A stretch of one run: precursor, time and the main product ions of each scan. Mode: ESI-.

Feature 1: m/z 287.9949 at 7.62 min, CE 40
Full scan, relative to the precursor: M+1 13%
{"m_z": [59.014, 101.868, 206.755, 277.126],
 "abundance": [100, 25, 23, 24]}

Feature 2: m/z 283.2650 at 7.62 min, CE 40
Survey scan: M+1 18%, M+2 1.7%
{"m_z": [70.815, 283.265],
 "abundance": [1, 100]}

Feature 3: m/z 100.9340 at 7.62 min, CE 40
{"m_z": [51.079, 57.035, 71.997, 100.934],
 "abundance": [5, 6, 5, 100]}

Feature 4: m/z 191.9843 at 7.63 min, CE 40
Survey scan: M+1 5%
{"m_z": [59.014, 107.927],
 "abundance": [100, 6]}

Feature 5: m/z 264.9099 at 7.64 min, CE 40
{"m_z": [142.926, 148.908, 257.993, 264.911],
 "abundance": [100, 29, 30, 90]}

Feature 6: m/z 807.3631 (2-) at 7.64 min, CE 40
{"m_z": [128.035, 154.081, 172.945, 182.869, 227.104, 235.902, 254.167, 331.420, 436.807, 567.127, 606.520, 807.359, 1247.311, 1368.294, 1381.930],
 "abundance": [35, 36, 36, 37, 35, 31, 40, 41, 36, 40, 43, 100, 42, 37, 42]}

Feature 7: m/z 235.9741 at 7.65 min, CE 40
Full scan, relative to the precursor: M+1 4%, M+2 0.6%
{"m_z": [59.014, 191.984, 235.974],
 "abundance": [100, 8, 5]}

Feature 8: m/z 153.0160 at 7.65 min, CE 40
{"m_z": [64.330, 70.106, 70.449, 70.695, 73.344, 133.010, 153.017],
 "abundance": [6, 6, 6, 6, 6, 100, 17]}

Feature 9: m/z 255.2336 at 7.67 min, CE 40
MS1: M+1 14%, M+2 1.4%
{"m_z": [255.170, 255.234, 255.314],
 "abundance": [1, 100, 1]}

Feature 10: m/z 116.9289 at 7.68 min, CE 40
{"m_z": [99.926, 100.926, 116.929],
 "abundance": [34, 7, 100]}

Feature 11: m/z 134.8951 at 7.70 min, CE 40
{"m_z": [99.927, 134.895],
 "abundance": [6, 100]}

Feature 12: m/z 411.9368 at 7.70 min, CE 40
{"m_z": [59.014, 63.939, 235.976, 250.935, 271.330],
 "abundance": [100, 21, 69, 26, 24]}

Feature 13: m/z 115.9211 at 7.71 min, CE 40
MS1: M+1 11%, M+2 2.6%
{"m_z": [99.926, 115.921],
 "abundance": [43, 100]}

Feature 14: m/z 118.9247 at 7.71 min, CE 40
{"m_z": [52.977, 61.916, 99.926, 101.924, 101.930, 118.925],
 "abundance": [1, 1, 1, 11, 1, 100]}

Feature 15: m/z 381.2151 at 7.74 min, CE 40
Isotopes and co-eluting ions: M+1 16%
{"m_z": [96.038, 177.854, 227.140, 284.764, 381.214],
 "abundance": [26, 27, 36, 27, 100]}

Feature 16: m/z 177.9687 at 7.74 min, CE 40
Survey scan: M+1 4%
{"m_z": [59.014, 90.924],
 "abundance": [100, 5]}

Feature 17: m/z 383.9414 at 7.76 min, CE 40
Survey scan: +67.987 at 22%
{"m_z": [58.049, 59.014, 194.120, 235.974, 302.287],
 "abundance": [17, 100, 17, 37, 33]}

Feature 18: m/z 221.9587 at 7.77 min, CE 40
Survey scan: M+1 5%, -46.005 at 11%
{"m_z": [54.323, 57.317, 59.014, 63.261, 66.278, 113.798, 117.892, 177.968],
 "abundance": [14, 15, 100, 15, 15, 14, 14, 58]}

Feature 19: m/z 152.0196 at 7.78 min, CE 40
{"m_z": [66.023, 131.021, 132.013, 133.010, 152.020],
 "abundance": [9, 11, 100, 35, 18]}

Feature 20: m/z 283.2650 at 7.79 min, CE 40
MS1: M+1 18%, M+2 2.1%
{"m_z": [70.815, 283.265],
 "abundance": [1, 100]}

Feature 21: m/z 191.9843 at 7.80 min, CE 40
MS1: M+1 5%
{"m_z": [59.014, 107.927],
 "abundance": [100, 7]}

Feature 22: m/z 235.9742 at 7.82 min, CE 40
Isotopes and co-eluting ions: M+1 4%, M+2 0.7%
{"m_z": [59.014, 191.985, 235.974],
 "abundance": [100, 9, 5]}

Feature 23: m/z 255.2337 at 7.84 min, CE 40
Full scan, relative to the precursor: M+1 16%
{"m_z": [63.808, 255.234],
 "abundance": [1, 100]}

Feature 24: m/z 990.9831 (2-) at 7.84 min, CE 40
{"m_z": [176.583, 240.813, 605.026, 982.490, 990.984, 1590.131, 1829.265],
 "abundance": [21, 18, 23, 24, 100, 24, 23]}

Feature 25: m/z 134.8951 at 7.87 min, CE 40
{"m_z": [99.926, 134.895],
 "abundance": [6, 100]}

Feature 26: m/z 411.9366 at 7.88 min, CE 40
{"m_z": [59.014, 62.091, 158.909, 235.974, 373.895],
 "abundance": [100, 31, 32, 86, 33]}

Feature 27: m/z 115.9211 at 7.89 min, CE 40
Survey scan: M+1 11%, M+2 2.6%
{"m_z": [99.926, 115.921],
 "abundance": [41, 100]}

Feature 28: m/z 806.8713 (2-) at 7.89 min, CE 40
{"m_z": [128.035, 134.460, 227.105, 230.448, 302.280, 367.817, 414.027, 784.853, 806.868, 1327.040],
 "abundance": [53, 16, 29, 18, 42, 18, 17, 39, 100, 22]}

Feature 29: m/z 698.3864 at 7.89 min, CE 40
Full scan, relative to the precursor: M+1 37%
{"m_z": [243.042, 259.283, 414.805, 446.123],
 "abundance": [87, 94, 95, 100]}

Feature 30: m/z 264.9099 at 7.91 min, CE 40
{"m_z": [52.908, 107.032, 133.009, 142.925, 256.161, 264.911],
 "abundance": [29, 24, 42, 85, 28, 100]}

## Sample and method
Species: Mus musculus
MS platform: Thermo Q Exactive HF hybrid Orbitrap
Preparation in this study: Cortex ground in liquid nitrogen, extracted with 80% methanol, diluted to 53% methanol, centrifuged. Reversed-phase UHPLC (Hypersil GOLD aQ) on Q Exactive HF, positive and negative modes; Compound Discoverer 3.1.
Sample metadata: genotype: FMR1 knockout; material: anterior cingulate cortex; treatment: KO; chromatography: Reversed phase; Thermo Hypersil GOLD aQ (100 x 2.1mm,1.9um); sample source: Anterior Cingulate Cortex
Title: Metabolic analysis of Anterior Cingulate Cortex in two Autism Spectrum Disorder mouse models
